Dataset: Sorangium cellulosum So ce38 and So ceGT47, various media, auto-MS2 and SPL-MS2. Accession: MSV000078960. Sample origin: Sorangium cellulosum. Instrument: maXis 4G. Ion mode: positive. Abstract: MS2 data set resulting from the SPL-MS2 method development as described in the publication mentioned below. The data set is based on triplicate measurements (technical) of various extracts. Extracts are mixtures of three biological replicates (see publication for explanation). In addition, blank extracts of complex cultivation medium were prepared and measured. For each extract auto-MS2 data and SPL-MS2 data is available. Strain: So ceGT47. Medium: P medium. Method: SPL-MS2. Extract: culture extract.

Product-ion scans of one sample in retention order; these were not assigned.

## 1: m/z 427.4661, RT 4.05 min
215.1393 [100], 413.7307 [31],
216.1435 [18], 414.2327 [12],
185.1651 [11], 213.1604 [7],
229.1543 [5], 245.1300 [4],
414.7358 [4], 326.7224 [4],
329.2297 [3], 328.2189 [3]

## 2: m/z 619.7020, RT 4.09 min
393.1771 [100], 212.1033 [28],
394.1786 [26], 296.1243 [21],
376.1496 [17], 279.0974 [11],
199.1810 [4], 330.1443 [4],
184.1086 [4], 395.1813 [4],
506.2604 [4], 262.0704 [4],
297.1267 [3], 377.1518 [3],
227.1755 [3], 213.0872 [3],
413.7299 [3]

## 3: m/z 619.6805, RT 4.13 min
393.1769 [100], 394.1789 [25],
212.1031 [22], 296.1241 [21],
376.1488 [17], 279.0978 [9],
199.1803 [5], 262.0719 [4],
330.1444 [4], 213.0872 [4],
375.1658 [3], 506.2584 [3],
500.7828 [3], 493.2510 [3]

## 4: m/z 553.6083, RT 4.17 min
229.1555 [100], 440.2503 [47],
325.1871 [43], 212.1032 [40],
343.1974 [22], 211.1449 [18],
309.1455 [17], 326.1714 [16],
230.1578 [11], 441.2527 [10],
267.1335 [9], 183.1496 [8],
536.3067 [8], 423.2235 [8],
308.1601 [8], 307.1761 [6],
344.1996 [5], 184.1080 [4],
422.2383 [4], 213.1063 [4],
264.1342 [4], 195.0771 [4],
377.2179 [3], 239.1394 [3]

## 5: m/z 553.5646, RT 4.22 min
229.1550 [100], 440.2495 [54],
325.1875 [47], 212.1033 [30],
211.1444 [22], 309.1441 [22],
343.1969 [18], 326.1711 [17],
230.1585 [15], 441.2505 [14],
423.2238 [11], 326.1869 [11],
267.1339 [10], 308.1598 [10],
536.3058 [8], 213.1226 [8],
307.1773 [8], 422.2375 [7],
183.1503 [7], 292.1259 [5],
242.1516 [5], 483.2666 [5],
239.1395 [5], 344.1824 [5],
537.3096 [5], 377.2168 [5],
544.2845 [4], 327.1721 [4]

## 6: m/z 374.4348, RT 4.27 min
243.1348 [100], 245.1862 [69],
225.1230 [30], 198.1134 [28],
311.1958 [25], 197.1287 [19],
246.1874 [12], 356.2176 [11],
357.2029 [11], 244.1363 [10],
312.2006 [8], 245.1314 [7],
358.2058 [6], 199.1808 [6],
198.1350 [6], 217.1358 [6],
226.1248 [4], 261.1449 [4]

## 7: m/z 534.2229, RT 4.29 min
213.1231 [100], 199.1813 [38],
308.1710 [32], 284.1983 [25],
524.2417 [21], 421.2544 [21],
409.2185 [20], 506.2325 [19],
532.3179 [17], 239.1131 [14],
466.2402 [14], 262.1065 [13],
290.1595 [13], 245.1313 [12],
387.1873 [11], 183.1483 [11],
245.0774 [11], 296.1331 [10],
326.2079 [10], 381.2252 [10],
219.1048 [10], 227.1759 [9],
272.1602 [9], 365.1954 [9],
211.1202 [9], 294.1843 [8],
410.2233 [8], 522.3039 [8]

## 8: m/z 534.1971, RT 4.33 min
213.1236 [100], 214.1267 [14],
247.1453 [13], 326.2059 [12],
391.2335 [11], 244.1309 [11],
209.0930 [10], 211.1429 [9],
515.2649 [8], 219.1496 [8],
409.2130 [8], 372.2284 [7],
248.1479 [7], 484.2543 [7],
263.1428 [7], 213.0962 [7],
300.1555 [7], 181.0981 [7],
210.0976 [7], 449.7720 [7],
217.1371 [6], 299.1360 [6],
229.1535 [6], 358.1610 [6],
419.2244 [6]

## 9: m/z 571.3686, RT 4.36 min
243.1344 [100], 272.1599 [96],
254.1494 [86], 367.2322 [55],
356.2154 [43], 357.2219 [38],
265.1294 [33], 187.1086 [33],
215.1393 [29], 242.1510 [29],
293.1221 [27], 313.1852 [26],
475.2280 [25], 412.1966 [25],
230.1176 [21], 217.1331 [20],
457.2242 [19], 226.1212 [19],
244.1351 [19], 429.2243 [17],
213.1238 [16], 369.1908 [16],
250.1162 [16], 244.1654 [15],
171.1129 [15], 227.1407 [14],
385.2462 [14], 245.1379 [14]

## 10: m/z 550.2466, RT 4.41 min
457.7685 [100], 458.2698 [51],
391.2493 [25], 540.3105 [19],
458.7713 [18], 226.1549 [17],
391.7541 [16], 405.7467 [16],
287.1711 [13], 254.1508 [12],
528.3466 [11], 382.2440 [11],
311.1718 [11], 538.3368 [10],
355.7153 [9], 405.2482 [9],
155.0817 [8], 400.2512 [8],
269.1621 [8], 459.2703 [7],
315.1661 [7], 481.3094 [7],
230.1511 [7], 478.2606 [6],
412.2202 [6], 426.2557 [6],
398.2765 [6], 171.1121 [6]

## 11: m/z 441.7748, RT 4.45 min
326.2071 [100], 229.1549 [86],
327.2107 [30], 183.1497 [22],
211.1446 [20], 230.1580 [18],
328.2114 [4], 199.1806 [3],
231.1606 [3]

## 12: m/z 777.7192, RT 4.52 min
430.2292 [100], 431.2312 [22],
254.1500 [16], 601.3323 [15],
311.1715 [8], 226.1544 [8],
543.3120 [8], 235.1079 [8],
488.2492 [8], 668.3593 [7],
610.8030 [7], 611.3046 [6],
368.2278 [6], 412.2180 [6],
602.3389 [6], 348.1921 [5],
573.3370 [4], 502.2665 [4],
445.2438 [4], 432.2335 [4],
544.3147 [4]

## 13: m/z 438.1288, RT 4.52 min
326.2074 [100], 229.1551 [80],
183.1497 [27], 211.1435 [22],
249.1239 [17], 327.2112 [15],
430.2301 [11], 230.1588 [8],
213.1238 [7], 169.0981 [6],
277.1175 [6], 169.1334 [6],
331.2345 [5], 212.1470 [5],
184.1537 [5], 250.1264 [5],
242.1874 [4], 197.1263 [4],
264.1796 [4], 396.2529 [4],
195.1116 [3], 325.2232 [3]

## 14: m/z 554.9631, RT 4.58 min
326.2075 [100], 229.1551 [43],
327.2104 [21], 482.2411 [15],
200.1398 [15], 284.1351 [11],
245.1282 [10], 211.1435 [8],
228.1356 [7], 183.1488 [7],
217.1350 [7], 482.7498 [6],
319.1580 [5], 213.1231 [5],
230.1569 [4], 325.1877 [4],
344.1828 [4], 480.2215 [3],
358.2133 [3], 529.2986 [3]

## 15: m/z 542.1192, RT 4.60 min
283.1765 [100], 228.1343 [92],
513.3378 [86], 396.2598 [50],
211.1078 [34], 251.1210 [33],
200.1393 [31], 398.2023 [23],
514.3408 [21], 284.1794 [21],
183.1133 [16], 359.2648 [15],
483.2636 [15], 231.1699 [14],
378.2533 [14], 203.1193 [14],
186.1244 [13], 393.2135 [13],
397.2634 [12], 495.3277 [12],
416.2851 [12], 343.1618 [11],
279.1151 [11], 230.0774 [11],
368.2642 [11], 296.1961 [10],
346.1807 [10], 310.1036 [10]

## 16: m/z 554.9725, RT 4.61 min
326.2077 [100], 229.1548 [37],
327.2101 [27], 200.1396 [11],
228.1346 [10], 529.2974 [6],
328.2123 [4], 211.1445 [4],
319.1606 [4], 482.2393 [4],
245.1297 [3]

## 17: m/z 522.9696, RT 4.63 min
197.1291 [100], 312.1922 [74],
310.2125 [51], 213.1600 [36],
169.1342 [30], 185.1653 [14],
215.1395 [12], 313.1945 [10],
409.2798 [8], 198.1316 [8],
211.1444 [8], 311.2159 [8],
425.2747 [8], 381.2852 [7],
214.1639 [4], 170.1376 [3]

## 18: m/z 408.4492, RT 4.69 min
243.1340 [100], 279.1704 [61],
377.7094 [55], 378.2119 [40],
166.0865 [38], 197.1286 [31],
225.1238 [29], 345.1801 [18],
244.1367 [16], 226.1255 [15],
378.7146 [15], 280.1738 [14],
233.1659 [14], 362.2149 [12],
186.0921 [10], 232.0961 [10],
391.1895 [10], 390.2002 [9],
167.0905 [8], 198.1123 [7],
249.1608 [7]

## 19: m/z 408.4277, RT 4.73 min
243.1339 [100], 279.1703 [58],
225.1227 [25], 391.1853 [24],
377.7099 [24], 166.0857 [21],
212.1039 [15], 197.1281 [14],
280.1736 [13], 244.1375 [12],
198.1131 [11], 345.1809 [10],
232.0973 [8], 186.0925 [8],
233.1621 [8], 378.2110 [8],
199.1155 [8], 390.2054 [6]

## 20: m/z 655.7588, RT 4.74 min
348.1585 [100], 276.1710 [48],
229.1004 [41], 407.2104 [36],
530.2670 [32], 251.1056 [29],
201.1056 [29], 557.7879 [26],
330.1477 [26], 412.2175 [24],
556.2710 [23], 299.1353 [22],
472.7364 [21], 538.2597 [20],
288.1379 [20], 521.2621 [20],
349.1624 [16], 481.7409 [15],
543.2585 [14], 384.2241 [14],
435.1913 [13], 558.2900 [13],
473.2361 [13], 528.2741 [12],
515.2621 [11], 389.1985 [11],
242.1147 [11], 486.2643 [10]

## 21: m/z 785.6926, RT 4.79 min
329.1822 [100], 429.2215 [35],
570.3224 [32], 457.2192 [25],
571.3253 [18], 330.1841 [16],
710.3589 [15], 430.2248 [14],
439.2278 [13], 358.1508 [12],
368.1921 [11], 439.2961 [10],
682.3651 [10], 783.4112 [10],
515.2588 [10], 254.1485 [9],
580.3438 [8], 340.1989 [8],
298.1502 [7], 215.1389 [7],
271.1397 [6], 516.2667 [6],
526.2839 [6], 299.1547 [6],
440.2411 [6], 269.1248 [6],
311.1703 [6], 602.3102 [6]

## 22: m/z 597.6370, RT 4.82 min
300.1918 [100], 211.1442 [32],
371.2272 [32], 227.1753 [25],
301.1942 [25], 183.1497 [19],
203.1391 [18], 199.1805 [16],
282.1812 [14], 298.2120 [9],
372.2307 [8], 310.1759 [8],
169.0983 [7], 395.2638 [7],
229.1539 [6], 326.2068 [6],
254.1891 [5], 302.1909 [5],
373.2156 [5], 244.1282 [5],
487.2875 [5], 412.0266 [4],
531.2761 [4], 416.1927 [4],
279.1320 [4], 353.6832 [4],
240.1365 [4], 503.7599 [4]

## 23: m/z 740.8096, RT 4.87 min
602.3039 [100], 602.8040 [64],
249.1605 [47], 603.3058 [33],
277.1557 [26], 503.2488 [25],
503.7524 [17], 519.7598 [13],
603.8062 [13], 199.1080 [13],
171.1142 [11], 553.7776 [11],
593.2974 [11], 604.3113 [11],
211.1423 [10], 504.2543 [10],
494.2469 [9], 440.7320 [9],
738.4243 [9], 250.1639 [9],
593.7983 [8], 421.1622 [8],
341.6899 [8], 578.2912 [7],
731.3699 [7], 660.3394 [7],
635.3062 [7], 737.4184 [7]

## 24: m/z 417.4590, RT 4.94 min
185.1653 [100], 188.0709 [99],
205.0978 [68], 213.1602 [32],
304.1653 [25], 189.0741 [15],
305.1677 [12], 206.1008 [9]

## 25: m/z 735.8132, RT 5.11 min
666.3210 [100], 666.8203 [86],
531.3274 [82], 418.2429 [78],
446.2388 [70], 361.2222 [62],
242.1498 [60], 685.3493 [58],
685.0143 [55], 347.2050 [46],
262.1191 [45], 559.3229 [42],
333.1559 [40], 667.3228 [38],
551.2813 [34], 685.6791 [32],
717.3916 [32], 532.3308 [29],
457.2794 [29], 642.3588 [28],
660.3715 [27], 494.2546 [26],
318.1823 [25], 476.2523 [24],
375.2025 [23], 560.3239 [22],
602.2982 [22], 249.1577 [21]

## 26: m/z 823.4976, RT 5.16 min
666.3183 [100], 666.8207 [60],
229.1548 [31], 667.3225 [30],
231.1156 [20], 203.1214 [16],
667.8231 [14], 685.0154 [12],
344.1989 [11], 685.6830 [10],
814.9093 [10], 689.3320 [8],
707.8642 [8], 572.3642 [8],
508.2755 [8], 761.3863 [8],
533.2399 [8], 710.7010 [8],
688.3256 [7], 458.2257 [7],
730.3610 [7], 708.3581 [7],
795.4094 [7], 750.4071 [7],
729.3519 [7], 505.2957 [6],
538.2945 [6], 523.3116 [6]

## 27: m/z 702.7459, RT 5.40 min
664.3279 [100], 239.1026 [97],
296.1235 [54], 397.1716 [54],
228.1337 [50], 412.1964 [41],
468.2077 [38], 182.0814 [34],
665.3303 [32], 268.1644 [31],
369.2116 [30], 554.2920 [29],
384.2036 [27], 329.1812 [25],
226.1174 [24], 216.0982 [23],
351.2007 [20], 608.3190 [20],
536.2850 [19], 287.1339 [18],
501.7585 [15], 410.2104 [14],
501.2566 [14], 679.3555 [14],
525.2812 [14], 419.2184 [14],
197.1286 [13], 379.1609 [13]

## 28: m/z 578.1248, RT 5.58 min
471.2856 [100], 471.7867 [44],
215.1386 [25], 229.1555 [24],
413.2029 [23], 326.2062 [23],
472.2880 [21], 576.3138 [17],
229.1178 [16], 414.7433 [16],
187.1443 [15], 317.2164 [14],
526.2881 [14], 416.2874 [14],
280.1660 [13], 212.1037 [12],
414.2096 [12], 185.0934 [10],
558.2872 [9], 260.1976 [9],
498.2926 [9], 522.3076 [9],
183.1484 [9], 186.1245 [9],
285.1931 [8]

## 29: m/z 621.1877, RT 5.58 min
514.7908 [100], 515.2927 [66],
431.1915 [37], 515.7932 [24],
325.2208 [24], 470.2639 [23],
185.1647 [18], 471.2674 [18],
502.2284 [18], 331.2335 [16],
263.1022 [15], 598.3894 [15],
599.2759 [14], 470.7696 [12],
215.1418 [12], 461.2634 [11],
471.7897 [11], 527.3544 [11],
302.1496 [10], 403.1997 [10],
203.1412 [10], 213.1596 [10],
229.1537 [10], 235.1091 [10],
229.1176 [10], 505.7848 [10],
456.7769 [9], 246.1436 [9]

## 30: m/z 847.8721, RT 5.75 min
745.3798 [100], 318.1812 [71],
746.3823 [63], 275.1351 [60],
507.2597 [59], 630.3555 [57],
205.0963 [52], 838.4124 [52],
838.9093 [49], 272.1612 [46],
611.3149 [45], 322.1392 [44],
639.3135 [43], 688.8267 [39],
802.8877 [36], 839.4053 [36],
448.2552 [35], 401.2205 [34],
419.2277 [32], 640.3141 [31],
656.3335 [31], 819.3980 [31],
729.3580 [30], 199.1797 [29],
471.2572 [28], 283.1426 [28],
345.1546 [27], 458.2364 [27]

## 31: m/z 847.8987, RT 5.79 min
227.1765 [100], 228.1787 [15],
453.3422 [15], 790.4122 [13],
639.3112 [11], 507.2591 [9],
322.1389 [9], 630.3540 [9],
839.4121 [9], 621.2506 [9],
573.3292 [7], 745.3849 [7],
839.9108 [7], 838.8987 [7],
779.4310 [7], 525.2734 [7],
794.3907 [7], 740.3982 [6],
301.1004 [6], 620.2469 [6],
318.1810 [6], 695.8459 [6],
395.0849 [6], 688.8250 [6],
419.2257 [6], 781.4394 [6],
275.1362 [6], 258.1053 [5]

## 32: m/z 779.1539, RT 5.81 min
327.0993 [100], 507.2614 [54],
552.2607 [47], 553.2656 [42],
509.2625 [31], 525.2706 [27],
326.0950 [22], 509.2047 [22],
506.2552 [21], 508.2627 [18],
328.1020 [16], 463.1975 [16],
554.2687 [12], 345.1100 [11],
227.1756 [10], 326.2043 [9],
450.1911 [9], 510.2652 [7],
570.2680 [7], 732.4188 [7],
456.2277 [7], 464.1979 [6],
654.3584 [6], 329.1000 [6],
542.2750 [6], 544.2679 [5],
511.2616 [5], 538.2474 [5]

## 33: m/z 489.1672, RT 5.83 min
263.1391 [100], 227.1752 [44],
302.1514 [27], 264.1417 [25],
199.1798 [10], 294.1252 [9],
211.1438 [9], 228.1816 [7],
245.1295 [6], 256.1421 [6],
259.2395 [6], 472.2859 [6],
170.0614 [6], 303.1534 [6]

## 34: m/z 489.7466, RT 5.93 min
217.1369 [100], 245.1312 [44],
245.1861 [35], 211.1441 [16],
218.1394 [14], 183.1499 [13],
376.2222 [13], 342.2380 [11],
199.1808 [11], 358.2136 [9],
227.1761 [8], 246.1353 [7],
279.1683 [7], 172.1157 [7],
246.1880 [6], 185.1648 [5],
324.2273 [5], 261.1589 [5],
377.2230 [4], 233.1667 [4],
229.1528 [3], 339.3006 [3],
219.1348 [3], 213.1593 [3],
340.2100 [3], 273.2031 [3]

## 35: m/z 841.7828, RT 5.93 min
442.2646 [100], 443.2683 [23],
653.3372 [21], 625.3408 [18],
254.1510 [15], 400.1960 [12],
372.2058 [11], 311.1702 [10],
654.3384 [8], 554.2690 [8],
245.1313 [8], 497.2446 [8],
444.2721 [6], 368.1838 [6],
373.2041 [6], 288.1917 [5],
685.3594 [5], 766.4028 [5],
326.2051 [5], 698.4084 [5],
506.2882 [5], 521.2838 [5],
329.1786 [4], 839.7795 [4],
398.1750 [4], 217.1128 [4],
711.3661 [4], 442.3988 [4]

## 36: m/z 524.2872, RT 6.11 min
263.1387 [100], 264.1415 [15],
498.3000 [15], 225.2203 [9],
197.1314 [8], 441.2364 [7],
310.2161 [7], 267.1493 [6],
376.2218 [6], 498.9675 [5],
233.1655 [5]

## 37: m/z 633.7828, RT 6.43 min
242.1501 [100], 355.2336 [90],
327.2392 [59], 279.1697 [25],
440.3218 [22], 468.3164 [21],
356.2366 [21], 243.1532 [17],
227.1759 [15], 328.2422 [13],
284.1964 [9], 310.2124 [8],
423.2944 [7], 171.1139 [7],
441.3246 [6], 214.1545 [5],
469.3201 [5], 280.1728 [4],
197.1284 [4], 199.1812 [4],
392.2545 [3], 502.3005 [3],
615.3829 [3], 397.2814 [3]

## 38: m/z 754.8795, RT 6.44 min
284.1981 [100], 227.1757 [97],
510.2328 [95], 363.1662 [94],
528.2443 [81], 403.2701 [72],
736.3989 [66], 306.1437 [66],
199.1814 [47], 453.2119 [45],
471.2216 [42], 267.1326 [41],
324.1554 [39], 589.3322 [37],
375.2022 [36], 431.2628 [36],
511.2376 [33], 460.2905 [33],
529.2475 [31], 262.1190 [31],
641.3292 [29], 737.4014 [28],
404.2723 [25], 416.1911 [25],
571.3241 [25], 488.2845 [23],
561.3361 [23], 285.1998 [23]

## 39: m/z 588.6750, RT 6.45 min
362.2076 [100], 245.1294 [40],
265.1548 [30], 217.1338 [24],
363.2095 [16], 199.1823 [8],
246.1320 [8], 358.2124 [5],
227.1751 [5], 213.1585 [4],
218.1342 [4], 266.1590 [3],
344.1980 [3], 363.1635 [3],
211.1430 [3]

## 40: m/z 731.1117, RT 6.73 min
241.1918 [100], 242.1939 [18],
324.1915 [11], 508.3134 [9],
340.1609 [7], 272.1592 [7],
437.2765 [7], 422.2059 [6],
607.3843 [6], 199.1068 [6],
409.2748 [6], 262.1333 [5],
596.3337 [5], 507.2960 [5],
656.3671 [5], 438.2733 [5],
358.2119 [5], 325.1945 [5],
312.1855 [5], 493.7415 [5],
269.1221 [5], 298.2128 [5],
530.2356 [5], 229.1529 [4]

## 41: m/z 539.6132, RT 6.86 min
313.1546 [100], 199.1806 [76],
227.1753 [60], 261.1606 [30],
314.1574 [26], 233.1645 [21],
166.0851 [9], 426.2362 [8],
454.9259 [7]

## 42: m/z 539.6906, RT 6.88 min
313.1545 [100], 227.1755 [62],
199.1806 [50], 233.1649 [22],
314.1580 [18], 261.1595 [17],
228.1773 [10], 166.0862 [7],
200.1838 [7], 234.1687 [4],
262.1635 [4], 426.2393 [4],
329.2213 [4], 537.2910 [4],
267.1489 [3], 374.2425 [3],
268.1542 [3]

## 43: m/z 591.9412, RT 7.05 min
326.2071 [100], 236.1392 [73],
229.1552 [41], 327.2105 [37],
219.1129 [32], 264.1346 [25],
237.1425 [20], 220.1170 [8],
328.2121 [7], 265.1391 [6],
195.1121 [5], 230.1592 [5],
197.1284 [3], 277.1340 [3]

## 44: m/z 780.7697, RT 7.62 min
355.2338 [100], 242.1506 [65],
327.2383 [52], 468.3174 [51],
502.3014 [30], 261.1603 [27],
356.2367 [24], 615.3853 [23],
440.3216 [21], 313.1547 [19],
389.2170 [19], 469.3192 [18],
610.8624 [12], 616.3849 [11],
426.2375 [11], 374.2407 [11],
610.3645 [11], 610.6118 [10],
328.2403 [10], 310.2098 [9],
474.3087 [9], 171.1127 [9],
243.1539 [9], 503.3011 [8],
284.1980 [7], 233.1644 [7],
314.1584 [7], 457.2793 [7]

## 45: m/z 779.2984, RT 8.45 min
293.1310 [100], 236.1099 [82],
293.0972 [71], 585.2176 [47],
567.2117 [28], 294.1325 [18],
311.1079 [16], 587.2164 [13],
586.2231 [12], 237.1138 [12],
294.1022 [11], 568.2134 [9],
660.6935 [7], 737.9414 [7],
440.2567 [7], 398.1712 [6],
188.0570 [6], 569.2067 [6],
232.0826 [6], 295.1304 [6],
295.1028 [5]

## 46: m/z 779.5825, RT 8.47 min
293.1319 [100], 236.1103 [82],
293.0978 [75], 585.2198 [42],
567.2098 [36], 311.1089 [26],
380.1631 [23], 294.1352 [23],
237.1137 [21], 586.2230 [11],
294.1014 [9], 398.1737 [9],
568.2128 [8], 275.0880 [8],
506.1942 [6], 295.1324 [5],
524.2042 [5], 381.1637 [5],
265.1360 [5], 399.1741 [4],
487.1803 [4], 525.2098 [4],
603.2304 [3], 362.1523 [3],
312.1090 [3], 542.2121 [3]

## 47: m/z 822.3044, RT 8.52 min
293.1320 [100], 585.2218 [73],
293.0973 [64], 236.1103 [51],
567.2097 [34], 586.2239 [32],
294.1344 [25], 311.1093 [18],
380.1639 [16], 530.1828 [13],
398.1718 [11], 568.2168 [10],
603.2342 [10], 295.1320 [9],
332.1071 [9], 237.1132 [8],
506.1938 [8], 294.0992 [8],
604.2293 [8], 587.2223 [8],
275.0870 [6], 569.2084 [6],
512.1683 [6], 232.0849 [5],
238.1068 [5], 786.2725 [5],
383.1028 [5], 524.2085 [5]

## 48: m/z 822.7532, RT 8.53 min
293.1317 [100], 293.0978 [96],
585.2208 [75], 236.1104 [61],
567.2106 [33], 311.1078 [23],
586.2245 [20], 294.1349 [20],
380.1635 [17], 603.2312 [11],
398.1718 [11], 568.2139 [10],
294.1015 [9], 587.2239 [9],
237.1136 [9], 530.1816 [7],
506.1955 [7], 512.1686 [6],
295.1278 [6], 524.2046 [5],
188.0551 [5], 275.0858 [5],
604.2332 [4], 312.1109 [4],
232.0820 [4], 332.1093 [4],
569.2113 [3], 265.1369 [3]

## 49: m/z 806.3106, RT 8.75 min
293.1323 [100], 569.2269 [67],
236.1105 [62], 277.1032 [57],
570.2299 [28], 294.1347 [20],
382.1792 [16], 237.1140 [12],
508.2110 [11], 278.1063 [11],
295.1183 [9], 364.1705 [8],
216.0870 [7], 259.0912 [6],
514.1833 [6], 297.1259 [6],
509.2129 [5], 571.2270 [5],
587.2360 [5], 383.1823 [4],
222.0934 [4], 551.2187 [4],
254.1259 [4], 188.0555 [3]

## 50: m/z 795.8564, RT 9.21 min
293.1326 [100], 236.1113 [76],
398.1746 [24], 380.1638 [17],
294.1350 [17], 237.1142 [11],
295.1302 [5], 399.1769 [4],
238.1073 [4], 381.1660 [3]

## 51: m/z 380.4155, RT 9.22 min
236.1107 [100], 293.1323 [87],
237.1134 [30], 294.1312 [10],
238.1107 [7], 254.1240 [7],
295.1326 [6], 208.1191 [5]
